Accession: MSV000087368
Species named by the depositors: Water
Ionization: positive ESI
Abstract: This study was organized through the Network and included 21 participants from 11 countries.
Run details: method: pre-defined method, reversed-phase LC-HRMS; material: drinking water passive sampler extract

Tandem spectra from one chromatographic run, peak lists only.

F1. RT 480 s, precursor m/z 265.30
105.069:84 107.084:81 119.084:100 129.069:61 131.085:71 133.100:48 135.078:52 142.073:48 143.082:72 143.085:92 145.099:84 155.083:57 157.098:79 157.103:67 159.112:57 169.097:73 169.101:65 171.113:62 171.117:61 173.093:56 183.119:48 187.110:63

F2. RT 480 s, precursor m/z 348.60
109.065:52 119.085:57 121.099:55 145.099:54 157.100:56 173.096:59 175.112:67 241.119:54 329.138:56 329.171:51 331.148:63 331.156:86 333.131:51 333.167:59 333.174:62 339.099:55 339.104:87 339.164:50 343.141:61 343.149:62 343.157:59 345.167:100

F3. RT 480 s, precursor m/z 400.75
373.166:86 375.156:83 375.173:85 377.155:83 377.166:82 377.188:59 385.158:78 387.180:91 389.152:100 389.168:94 389.190:88 391.165:83 393.172:57 399.182:62

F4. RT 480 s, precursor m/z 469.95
433.186:76 437.184:82 439.208:66 441.158:69 441.190:77 443.168:70 443.180:86 445.192:97 445.216:77 447.188:83 449.205:71 455.167:71 457.185:100 459.165:78 459.216:75 461.195:83 463.198:68 465.170:76 465.207:72

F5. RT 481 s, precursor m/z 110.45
51.021:11 53.037:5 55.051:9 55.055:10 57.032:4 58.064:100 59.071:37 62.929:23 64.925:8 65.036:14 65.041:7 66.032:4 67.053:12 77.037:24 79.054:14 91.053:19 91.055:16 93.042:5 93.045:5 103.053:5 103.954:4 105.069:11

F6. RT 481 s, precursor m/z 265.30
105.069:100 105.073:48 119.082:91 119.087:52 121.064:56 129.066:55 131.083:78 133.098:57 135.078:52 143.080:55 143.084:62 143.087:47 145.099:59 145.102:46 147.081:49 157.096:48 157.100:68 159.116:52 161.093:48 169.097:49 171.115:67 175.108:46

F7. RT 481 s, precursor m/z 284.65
105.067:60 107.080:49 119.081:55 119.085:76 121.062:54 131.085:58 133.100:55 135.075:54 135.082:54 143.084:59 145.096:100 145.099:75 147.081:55 157.098:93 159.075:52 159.114:71 169.097:75 171.113:49 173.096:65 175.110:54 185.098:61 187.108:55

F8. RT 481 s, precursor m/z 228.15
55.054:52 79.052:53 91.053:83 93.069:57 105.067:100 105.070:71 107.083:45 115.051:54 117.067:43 119.085:79 128.060:65 129.068:45 131.083:51 133.100:49 141.066:58 141.069:55 142.075:44 143.084:68 145.099:58 157.100:58 159.114:56 215.071:90

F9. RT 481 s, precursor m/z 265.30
105.069:91 109.063:56 119.084:100 121.062:62 131.082:87 131.086:59 133.098:57 135.075:66 135.080:57 143.080:61 143.084:70 145.099:72 147.079:59 157.098:77 157.102:95 159.079:73 159.116:65 169.099:58 173.093:58 173.096:67 183.115:63 213.125:57

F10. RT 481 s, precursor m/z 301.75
105.064:38 105.067:100 119.082:46 119.087:39 129.066:38 131.083:37 135.077:47 145.099:47 145.102:41 149.093:52 155.085:36 157.096:42 157.102:38 159.077:36 159.118:39 161.094:36 173.095:45 175.108:41 183.117:36 185.132:37 189.088:37 227.139:42

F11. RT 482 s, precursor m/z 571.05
179.117:58 513.214:62 513.248:63 515.225:78 517.206:76 519.216:65 521.288:100 525.202:62 527.192:71 527.224:71 529.222:67 531.223:65 531.245:63 533.179:67 537.222:64 539.222:57 541.215:69 543.235:73 543.261:73 545.236:66 557.203:67 559.247:62

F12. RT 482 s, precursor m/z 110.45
51.021:10 53.037:7 55.054:12 58.064:100 59.072:29 62.928:32 64.924:7 64.926:7 65.037:16 67.052:13 77.037:24 79.054:11 79.057:4 81.070:4 91.051:17 93.043:6 103.954:5 105.067:8

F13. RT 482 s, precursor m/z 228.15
91.053:78 93.068:50 105.069:100 107.083:42 115.053:65 117.066:41 117.069:55 119.084:84 128.060:86 128.063:55 129.068:65 131.083:63 133.100:48 141.069:70 142.073:45 142.076:46 143.082:71 145.099:55 157.100:57 161.094:40 187.074:40 215.071:98

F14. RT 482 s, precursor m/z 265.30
105.067:100 119.081:80 119.085:81 129.066:50 131.082:60 133.098:55 141.069:52 142.076:73 143.084:74 145.101:81 147.077:52 147.081:71 155.083:65 157.096:63 157.102:68 159.077:57 159.116:53 161.132:49 169.097:95 173.095:58 181.099:51 187.112:54

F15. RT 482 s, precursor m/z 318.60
92.047:29 92.049:30 108.044:49 133.087:6 156.011:52 159.093:7 161.094:6 161.102:7 161.105:12 161.109:6 162.112:100 163.112:9 163.120:6 173.054:7 173.061:7 173.096:5 224.058:16 224.062:11 251.139:23 313.142:6 315.158:5 315.163:6

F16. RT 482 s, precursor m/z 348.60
105.066:31 123.077:32 133.100:41 135.077:29 157.100:48 161.096:46 171.113:31 185.094:33 187.106:31 329.169:40 331.151:49 331.161:44 333.133:42 333.159:32 335.145:32 339.102:100 341.134:30 343.149:45 345.165:52

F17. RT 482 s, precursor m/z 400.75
373.155:100 375.154:64 375.181:72 377.152:66 377.166:62 377.193:57 385.166:70 387.138:62 387.166:61 387.180:80 389.160:77 389.204:98 389.246:61 391.173:77 391.187:71 393.189:57

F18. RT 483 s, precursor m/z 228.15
91.053:81 93.068:55 105.067:100 107.084:41 115.053:51 117.070:42 119.084:81 121.062:40 128.058:67 129.068:59 131.083:67 133.100:47 141.069:57 142.073:48 142.076:43 143.085:68 145.099:50 145.102:46 155.083:52 157.102:52 159.118:46 215.073:55

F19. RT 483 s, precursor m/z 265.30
91.053:56 105.067:76 105.070:100 107.084:63 119.085:81 129.069:66 131.083:71 133.098:71 142.076:61 143.084:78 145.102:85 147.076:67 147.079:87 157.100:98 159.079:57 159.112:54 159.116:55 161.096:55 171.115:79 173.096:65 195.113:53 201.126:54

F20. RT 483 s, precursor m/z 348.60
107.083:57 119.084:61 133.098:56 133.102:72 135.077:58 143.084:61 149.095:72 157.098:69 159.077:62 171.115:58 173.093:57 175.112:91 201.088:60 213.127:61 227.107:60 331.153:73 333.172:70 339.099:100 339.110:88 343.157:74 345.157:56 345.165:96

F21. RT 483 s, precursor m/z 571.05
513.191:68 513.220:92 515.181:93 515.210:91 515.261:77 517.193:77 517.213:82 527.192:89 527.221:87 529.215:83 531.219:92 533.224:100 539.209:81 541.196:84 541.245:85 543.249:89 545.227:88 547.205:94 555.224:72 557.197:71 557.243:82 557.266:67

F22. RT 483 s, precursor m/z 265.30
105.067:88 107.084:97 119.084:100 129.071:56 131.083:83 133.100:54 142.076:64 143.080:74 143.085:70 145.099:83 147.081:85 147.084:54 157.100:86 157.104:59 159.114:86 161.132:56 171.113:86 173.093:74 173.096:61 185.132:55 217.157:67 217.161:60

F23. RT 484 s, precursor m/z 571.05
515.181:72 515.197:71 515.213:77 517.209:83 517.216:70 519.200:79 524.295:83 525.241:72 527.205:77 527.225:82 529.209:94 531.200:73 531.226:100 537.183:77 541.245:84 543.209:74 543.219:88 547.198:73 553.188:73 557.200:70 557.240:72 559.260:71

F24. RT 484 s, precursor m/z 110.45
51.022:11 55.052:8 58.064:100 59.072:27 62.928:24 64.925:5 65.037:14 67.053:8 77.037:18 79.052:12 79.055:8 91.053:17 91.055:12 91.058:5 93.045:7 105.069:5

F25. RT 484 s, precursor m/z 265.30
105.067:80 119.081:85 119.084:79 119.087:84 131.082:71 131.085:81 133.098:68 141.067:60 143.084:91 145.099:90 147.077:100 155.085:65 157.096:74 157.100:86 157.103:73 159.114:60 161.134:60 169.097:65 171.111:67 171.117:65 175.117:68 185.094:73

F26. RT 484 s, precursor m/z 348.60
107.086:68 119.082:66 121.064:71 123.078:76 133.100:74 135.078:73 145.099:90 157.098:73 159.114:68 173.095:87 199.110:72 201.086:66 227.141:67 333.131:70 333.167:80 333.169:80 339.164:67 341.178:66 343.149:90 345.165:75 345.170:100 345.175:91

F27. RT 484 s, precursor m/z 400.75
373.163:88 373.177:55 375.178:82 377.155:53 379.169:50 385.166:65 387.146:59 387.180:100 389.163:86 389.196:60 389.251:76 391.173:61 393.200:56 399.179:53

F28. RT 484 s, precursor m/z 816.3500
596.384:38 641.226:44 641.268:44 643.196:37 643.268:35 645.231:41 645.256:34 647.269:36 649.213:35 654.331:56 654.345:100 655.265:34 655.304:33 657.246:37 657.300:39 661.215:37 663.332:33 667.279:35 673.268:41 685.228:45 687.284:46 751.275:41

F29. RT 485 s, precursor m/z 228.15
55.052:46 91.053:75 93.069:51 105.067:100 105.070:100 107.084:50 115.053:41 117.067:42 119.084:78 128.062:55 129.068:55 131.085:82 133.102:39 141.069:51 142.076:54 143.084:69 145.101:71 155.083:40 156.092:47 157.098:52 171.115:57 200.106:47

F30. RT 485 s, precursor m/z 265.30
91.053:58 105.070:94 119.084:98 131.085:63 133.102:68 141.067:57 143.084:87 145.099:80 147.077:83 147.084:63 155.085:62 157.095:57 157.100:100 169.103:53 171.111:67 171.118:56 173.093:59 183.118:55 187.108:60 187.112:57 201.124:57 215.105:56

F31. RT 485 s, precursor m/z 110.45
51.021:10 55.054:10 58.064:100 59.072:27 62.928:27 64.925:5 65.036:13 67.053:9 77.037:19 79.052:11 91.053:16 91.058:4 93.043:5 105.066:6 105.069:8

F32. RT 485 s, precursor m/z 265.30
91.053:51 93.068:54 105.069:100 119.081:67 119.085:76 129.067:52 131.082:68 142.075:52 143.082:69 145.097:72 145.101:61 147.081:67 155.081:60 157.098:78 159.080:51 161.096:69 169.101:60 171.111:56 173.093:63 185.098:47 199.112:54 201.126:50

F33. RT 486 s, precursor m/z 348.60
107.083:69 107.086:65 119.084:87 123.078:76 131.083:72 135.077:63 143.082:62 145.097:70 149.095:68 171.111:68 171.117:59 173.093:59 173.096:58 227.107:58 331.148:67 331.153:83 333.161:64 335.173:81 341.170:67 343.149:88 343.159:67 345.167:100

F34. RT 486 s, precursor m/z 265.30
105.069:91 107.084:70 119.081:68 119.084:86 131.083:82 133.098:66 143.084:86 143.087:68 145.099:71 147.077:59 147.081:76 149.093:46 155.083:58 157.095:53 157.100:100 159.116:54 161.093:46 161.132:57 169.103:50 171.117:56 173.093:71 183.117:61

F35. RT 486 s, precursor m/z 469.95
359.184:100 441.208:77 441.234:56 443.162:75 443.200:71 445.183:97 447.175:71 447.199:83 449.193:53 455.211:64 457.190:74 459.189:75 461.185:69 461.218:60 463.195:59

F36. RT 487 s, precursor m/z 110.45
51.021:11 51.025:4 55.052:10 55.055:11 58.064:100 59.072:33 62.928:34 64.924:7 64.926:7 65.037:14 66.033:4 67.053:10 77.037:22 79.054:11 91.053:14 93.043:6 103.051:4 103.952:4 105.069:6

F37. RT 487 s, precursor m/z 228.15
55.054:40 91.053:70 93.068:56 105.069:95 107.084:39 117.067:43 117.070:46 119.084:78 128.061:54 129.069:58 131.082:52 131.085:57 133.098:40 141.067:39 143.084:63 145.097:54 157.100:49 161.096:39 171.083:81 171.087:100 173.094:41 199.062:41

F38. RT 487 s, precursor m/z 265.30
105.069:78 105.072:55 107.086:57 119.084:100 128.061:52 129.067:67 129.072:55 131.082:64 131.085:73 133.100:55 143.082:59 143.085:57 145.101:93 147.077:71 157.098:74 157.102:77 169.101:74 171.111:53 171.117:70 173.094:55 187.110:57 211.113:56

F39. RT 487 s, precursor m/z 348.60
105.069:96 109.063:65 119.085:70 133.102:62 135.078:74 135.081:62 157.098:72 159.077:68 169.101:63 171.115:63 173.094:63 173.098:66 187.108:63 187.114:74 211.109:62 255.137:62 331.153:77 333.161:67 333.172:68 343.146:72 345.165:74 345.172:100

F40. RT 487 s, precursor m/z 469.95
359.179:100 441.202:74 441.217:59 443.168:50 443.197:63 445.183:79 447.175:57 447.199:53 455.169:52 455.202:60 457.184:64 457.217:52 459.186:57 461.152:59 461.182:55 463.201:51 465.185:50

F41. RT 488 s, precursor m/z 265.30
105.067:99 105.070:90 107.084:76 119.082:80 131.083:63 133.102:72 143.084:100 145.097:75 145.101:63 147.077:65 155.081:67 157.096:73 157.100:86 157.103:68 159.077:75 159.080:63 161.093:68 169.099:77 171.113:66 171.117:64 173.096:70 187.110:74

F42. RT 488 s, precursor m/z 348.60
105.069:69 107.081:69 109.065:72 119.084:77 145.101:79 157.098:91 159.077:75 159.114:76 171.115:78 173.094:74 199.108:83 329.171:72 331.151:100 333.141:73 333.169:76 333.179:74 343.151:74 343.157:73 343.190:69 345.157:69 345.165:75 345.170:74

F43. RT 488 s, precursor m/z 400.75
373.163:80 375.145:61 375.172:68 377.160:63 377.195:58 379.175:81 385.163:100 387.146:69 387.179:85 389.160:79 389.190:94 390.362:94 391.176:70 399.159:61

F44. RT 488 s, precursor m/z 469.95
359.179:100 439.176:46 441.196:56 441.220:57 443.156:44 443.200:63 445.192:65 447.205:53 457.175:62 459.195:49 459.213:48 461.212:47 465.176:45 467.210:47

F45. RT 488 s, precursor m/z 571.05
513.207:74 513.242:62 515.203:69 515.222:64 517.203:60 517.215:69 519.225:57 521.284:100 525.195:54 525.247:54 527.215:58 529.199:61 529.231:66 531.219:56 533.230:61 543.255:64 545.229:65 551.228:57 553.227:61 555.223:52 557.243:67 559.246:66

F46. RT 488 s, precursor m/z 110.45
51.020:6 51.022:7 55.054:8 58.064:100 59.072:26 62.928:26 64.927:6 65.037:13 67.051:6 77.036:16 77.038:16 79.051:10 79.054:10 91.050:9 91.053:14 93.041:5 93.043:4 105.066:5

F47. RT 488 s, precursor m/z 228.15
57.069:43 79.052:55 91.053:80 93.069:56 105.069:100 107.084:42 115.054:45 117.067:44 119.085:81 128.060:58 129.068:64 131.083:63 133.097:41 142.076:47 143.084:46 145.099:57 157.100:49 159.116:38 171.084:77 199.065:39 214.084:39 214.090:45

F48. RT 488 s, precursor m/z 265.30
105.069:78 105.072:69 119.082:100 128.060:71 129.071:77 131.085:70 133.100:76 142.076:66 143.080:68 143.084:91 143.087:90 145.097:83 147.078:62 147.083:65 155.087:77 157.098:94 159.079:75 159.118:73 171.113:76 171.117:73 173.095:78 187.108:65

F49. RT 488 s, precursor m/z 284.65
105.067:60 107.081:57 119.084:100 121.064:41 131.083:72 135.077:49 143.084:56 143.087:56 145.099:64 155.083:48 156.092:43 157.096:59 159.080:41 159.114:39 161.093:61 161.098:43 171.115:45 173.096:47 175.110:51 187.108:52 201.128:43 203.108:44

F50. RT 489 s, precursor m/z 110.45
51.021:10 51.023:6 53.037:5 55.054:9 55.056:7 58.064:100 59.072:29 62.928:26 64.925:5 65.036:13 67.053:9 77.037:16 79.054:12 91.053:17 93.043:7 105.067:6

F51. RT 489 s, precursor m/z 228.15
55.054:56 57.068:48 88.074:52 91.054:71 93.069:66 105.067:100 107.084:57 115.054:54 117.067:51 119.082:88 128.060:70 129.064:46 129.068:60 129.071:56 131.083:64 133.098:50 142.076:53 143.084:65 145.101:71 157.100:51 159.077:46 171.087:60

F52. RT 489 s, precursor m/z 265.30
81.067:54 105.067:89 105.070:100 119.084:80 119.087:70 133.098:55 142.078:67 143.079:60 143.084:62 143.087:66 145.096:82 145.099:77 147.079:64 149.093:55 155.083:61 157.096:68 157.102:77 159.114:59 169.099:64 171.117:80 173.095:53 185.094:55

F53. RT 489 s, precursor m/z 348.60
105.069:68 119.082:74 135.080:62 149.097:68 157.102:62 161.095:64 173.096:63 189.126:66 329.179:64 331.153:76 331.159:76 333.131:65 333.136:63 333.157:62 333.162:79 333.167:100 333.177:65 335.151:65 343.149:77 343.154:71 345.168:92 345.178:95

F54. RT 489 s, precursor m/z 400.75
373.166:82 375.146:84 375.176:83 375.189:80 377.152:94 385.163:100 387.177:100 389.163:97 389.191:90 391.187:75 393.189:76 397.168:68 399.188:75

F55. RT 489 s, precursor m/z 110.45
51.022:8 55.053:10 58.064:100 59.072:27 62.929:24 64.925:6 64.928:6 65.037:12 67.053:9 77.037:21 79.052:9 79.055:8 81.068:5 91.050:11 91.054:15 93.043:6 103.054:4 105.067:7

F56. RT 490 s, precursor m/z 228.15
57.068:49 88.074:46 91.053:71 93.068:65 105.069:100 107.084:54 115.053:43 117.069:47 119.085:97 121.065:44 121.101:42 128.060:66 129.068:70 131.085:72 133.100:56 141.069:45 142.075:61 143.082:59 145.101:63 157.098:46 157.102:52 159.116:46

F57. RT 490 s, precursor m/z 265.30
105.067:100 107.084:51 119.084:90 119.088:56 129.066:56 129.071:48 131.083:59 133.098:48 141.066:48 142.075:50 143.084:68 145.101:68 147.077:56 155.083:48 157.096:63 157.102:67 157.105:51 159.084:55 159.119:52 169.101:58 171.115:63 187.110:61

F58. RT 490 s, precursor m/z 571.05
485.312:27 513.185:38 513.204:35 515.184:34 515.222:35 517.212:35 519.197:29 521.259:31 521.288:100 523.287:30 525.183:27 527.205:27 529.235:30 531.242:30 533.201:27 539.228:28 541.215:32 543.239:32 545.200:29 545.253:28 557.220:47 559.230:36

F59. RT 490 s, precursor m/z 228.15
55.054:45 77.037:61 79.052:60 91.053:96 93.068:61 105.067:100 107.084:72 119.084:89 121.064:49 121.099:47 128.060:55 129.066:53 129.069:63 131.085:69 133.100:65 135.078:53 142.078:48 143.084:65 145.099:64 157.096:54 157.100:52 159.114:44

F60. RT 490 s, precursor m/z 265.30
105.067:67 105.070:58 107.083:46 109.063:43 119.082:100 121.101:44 129.068:49 131.083:54 142.075:45 143.080:56 143.084:60 143.087:52 145.099:67 147.083:47 157.100:63 159.080:42 159.116:47 161.095:45 169.099:43 171.113:57 171.118:46 185.094:46

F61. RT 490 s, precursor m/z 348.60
107.084:68 133.100:89 135.078:69 159.077:67 169.103:71 171.115:76 171.118:68 181.101:69 199.110:90 227.143:72 329.171:78 331.151:100 331.156:90 333.164:78 333.174:70 335.171:74 343.146:70 343.152:100 343.157:70 345.160:74 345.165:90 345.178:72

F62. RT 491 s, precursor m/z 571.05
513.217:54 513.233:44 515.190:44 515.225:48 517.232:47 521.291:100 522.285:47 523.226:43 523.296:51 527.189:48 527.225:52 529.196:43 531.197:52 541.232:56 543.222:59 543.248:47 543.278:46 553.251:43 557.217:59 557.237:70 557.253:43 559.270:49

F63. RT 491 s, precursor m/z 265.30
105.069:82 119.084:87 129.069:70 131.085:100 133.100:52 143.082:65 143.087:78 145.099:61 145.102:71 147.084:67 155.086:65 156.093:53 157.102:95 159.077:50 159.114:59 159.119:61 169.097:59 169.101:70 171.082:56 171.115:69 183.115:56 199.110:52
